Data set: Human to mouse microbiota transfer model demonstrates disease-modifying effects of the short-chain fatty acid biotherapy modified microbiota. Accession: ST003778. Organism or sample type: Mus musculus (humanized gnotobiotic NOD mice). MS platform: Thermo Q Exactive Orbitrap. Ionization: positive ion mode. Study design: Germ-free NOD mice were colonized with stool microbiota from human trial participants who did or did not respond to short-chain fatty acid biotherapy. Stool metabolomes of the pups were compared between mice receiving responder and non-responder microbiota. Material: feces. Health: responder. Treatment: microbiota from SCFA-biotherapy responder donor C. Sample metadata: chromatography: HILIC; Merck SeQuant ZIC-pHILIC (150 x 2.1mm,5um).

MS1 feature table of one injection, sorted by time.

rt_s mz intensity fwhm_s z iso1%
517 134.081 5.3e6 17 - -
517 170.093 4.5e6 17 - -
517 453.236 1.3e6 36 - -
517 359.159 1.2e6 42 - -
517 143.082 1.1e6 16 - -
517 362.179 1.0e6 13 - -
518 289.119 2.2e6 17 - -
518 281.077 1.2e6 27 - -
518 241.102 1.0e6 10 - -
519 308.161 1.8e6 22 - -
519 465.190 1.3e6 34 - -
520 173.093 2.0e6 23 - -
520 399.187 1.8e6 22 - -
520 159.096 1.4e6 14 - -
520 369.166 1.3e6 35 - -
520 308.122 1.2e6 16 - -
520 327.169 1.2e6 20 - -
521 180.075 4.5e6 13 - -
521 231.106 3.9e6 19 - -
521 246.145 3.9e6 45 - -
521 164.092 3.7e6 16 - -
521 338.183 2.0e6 20 - -
521 320.132 1.9e6 34 - -
521 218.049 1.7e6 14 - -
521 267.041 1.5e6 16 - -
521 247.110 1.2e6 20 - -
521 118.086 1.1e6 50 - -
522 289.093 2.8e6 21 - -
522 406.171 1.3e6 5 - -
522 352.160 1.1e6 42 - -
522 371.145 1.1e6 24 - -
523 301.140 2.1e6 43 - -
523 444.210 2.0e6 36 - -
523 197.129 1.9e6 15 - -
523 216.098 1.8e6 14 - -
523 229.144 1.2e6 56 - -
523 361.174 1.1e6 29 - -
524 324.129 2.6e6 16 - -
524 115.087 2.5e6 11 - -
524 144.983 1.4e6 94 - -
524 396.177 1.3e6 30 - -
524 266.187 1.1e6 17 - -
525 196.109 2.2e6 13 - -
525 302.122 2.1e6 27 - -
525 317.135 1.5e6 94 - -
525 251.139 1.4e6 29 - -
525 317.081 1.3e6 20 - -
525 381.167 1.1e6 39 - -
525 424.209 1.0e6 38 - -
525 268.105 4.4e6 15 - -
525 284.149 3.8e6 52 - -
525 382.114 1.7e6 20 - -
526 211.108 2.3e6 56 - -
526 197.065 2.1e6 14 - -
526 188.038 1.4e6 16 - -
526 344.199 1.1e6 22 - -
526 129.055 1.0e6 41 - -
527 300.107 1.8e6 25 - -
527 201.096 1.7e6 25 - -
527 400.184 1.4e6 47 - -
527 430.195 1.3e6 29 - -
527 268.093 1.2e6 27 - -
527 314.092 1.1e6 12 - -
528 202.108 4.9e6 77 - -
528 448.218 2.4e6 13 - -
528 435.236 2.1e6 21 - -
528 313.153 1.8e6 17 - -
528 216.069 1.1e6 15 - -
529 334.177 1.1e6 20 - -
530 229.098 5.7e6 18 - -
530 244.099 2.0e6 17 - -
531 225.124 5.6e6 19 - -
531 455.117 4.1e6 15 1 15
531 280.130 3.1e6 17 - -
531 126.092 1.9e6 24 - -
531 466.192 1.3e6 24 - -
533 204.044 1.3e6 15 - -
533 283.080 1.1e6 21 - -
534 223.119 4.5e6 16 - -
534 214.072 2.6e6 20 - -
534 424.175 1.1e6 26 - -
534 189.096 1.1e6 113 - -
535 128.071 4.5e6 49 - -
535 208.097 4.5e6 26 - -
535 204.087 3.8e6 17 - -
535 167.046 2.8e6 19 - -
535 187.108 2.5e6 35 - -
535 276.121 2.4e6 56 - -
535 156.077 2.1e6 21 - -
535 224.113 1.9e6 16 - -
535 210.097 1.9e6 17 - -
535 279.096 1.7e6 16 - -
535 357.165 1.6e6 19 - -
535 330.118 1.5e6 42 - -
535 299.137 1.2e6 7 - -
535 276.087 1.1e6 15 - -
536 224.129 2.3e6 19 - -
536 136.076 1.7e6 16 - -
536 238.094 1.6e6 15 - -
536 301.122 1.3e6 17 - -
536 151.076 1.1e6 15 - -
536 380.182 1.1e6 32 - -
536 304.140 4.3e6 23 - -
536 292.191 1.7e6 16 - -
537 360.129 1.5e6 14 - -
537 313.090 1.3e6 21 - -
537 399.179 1.3e6 15 - -
537 275.125 1.1e6 24 - -
538 343.150 2.3e6 20 - -
538 331.130 1.6e6 24 - -
538 341.147 1.3e6 36 - -
539 185.093 5.5e6 19 - -
539 260.092 5.3e6 18 - -
539 387.187 2.3e6 25 - -
539 192.077 1.5e6 13 - -
540 328.154 1.5e6 42 - -
540 281.126 1.2e6 30 - -
540 318.098 1.2e6 29 - -
541 231.114 3.0e6 21 - -
541 277.118 2.6e6 27 - -
541 357.183 1.5e6 16 - -
541 255.145 1.5e6 33 - -
541 406.158 1.2e6 13 - -
541 154.050 1.1e6 14 - -
542 440.177 1.6e6 33 - -
542 282.155 1.2e6 22 - -
543 99.055 2.1e6 13 - -
543 382.208 1.3e6 30 - -
543 421.161 1.2e6 30 - -
544 210.088 4.4e6 23 - -
544 263.124 3.3e6 41 - -
544 333.144 1.9e6 21 - -
544 285.108 1.7e6 18 - -
544 181.072 1.1e6 16 - -
545 378.171 1.3e6 27 - -
545 188.129 1.1e6 55 - -
546 234.077 4.2e6 30 - -
546 117.055 4.0e6 23 - -
546 312.144 2.2e6 27 - -
546 470.216 1.5e6 55 - -
546 316.139 1.5e6 38 - -
546 255.065 1.1e6 21 - -
546 246.087 3.6e6 16 - -
546 361.140 1.0e6 73 - -
547 293.186 1.8e6 17 - -
547 330.182 1.3e6 16 - -
548 126.066 5.1e6 16 - -
548 332.160 3.7e6 16 - -
548 296.162 2.3e6 18 - -
548 349.140 1.9e6 38 - -
548 253.155 1.3e6 24 - -
548 309.201 1.3e6 31 - -
548 322.144 1.2e6 50 - -
549 176.129 4.4e6 34 - -
549 336.192 1.9e6 27 - -
549 168.102 1.4e6 14 - -
550 245.113 2.8e6 34 - -
550 173.081 2.8e6 20 - -
550 410.156 1.5e6 26 - -
550 364.152 1.3e6 13 - -
550 127.059 1.2e6 68 - -
550 381.165 1.1e6 8 - -
551 232.118 5.4e6 74 - -
551 349.161 3.5e6 28 - -
551 159.077 3.5e6 14 - -
551 201.088 2.2e6 26 - -
551 250.180 2.0e6 16 - -
551 320.197 1.5e6 32 - -
551 433.112 1.3e6 16 - -
551 264.123 1.3e6 26 - -
551 208.083 1.3e6 32 - -
551 286.107 1.1e6 19 - -
552 164.092 5.1e6 21 - -
552 338.123 1.3e6 36 - -
552 344.134 1.3e6 53 - -
553 376.172 2.1e6 37 - -
553 220.109 1.5e6 26 - -
553 351.156 1.5e6 72 - -
553 532.145 1.1e6 7 - -
554 236.078 5.1e6 19 - -
554 250.129 3.2e6 19 - -
554 617.191 3.0e6 53 - -
554 150.113 2.8e6 17 - -
554 387.174 1.9e6 6 - -
554 333.165 1.7e6 43 - -
554 186.124 1.1e6 22 - -
555 308.136 2.8e6 20 - -
555 325.176 2.4e6 30 - -
555 217.108 2.2e6 24 - -
555 556.167 1.5e6 17 - -
555 278.114 1.2e6 20 - -
555 378.170 1.1e6 11 - -
556 146.060 2.9e6 14 - -
556 467.251 2.1e6 25 - -
556 269.060 1.5e6 15 - -
556 176.071 1.4e6 15 - -
557 208.118 5.3e6 16 - -
557 246.098 3.2e6 83 - -
557 338.172 2.8e6 14 - -
557 219.098 2.4e6 57 - -
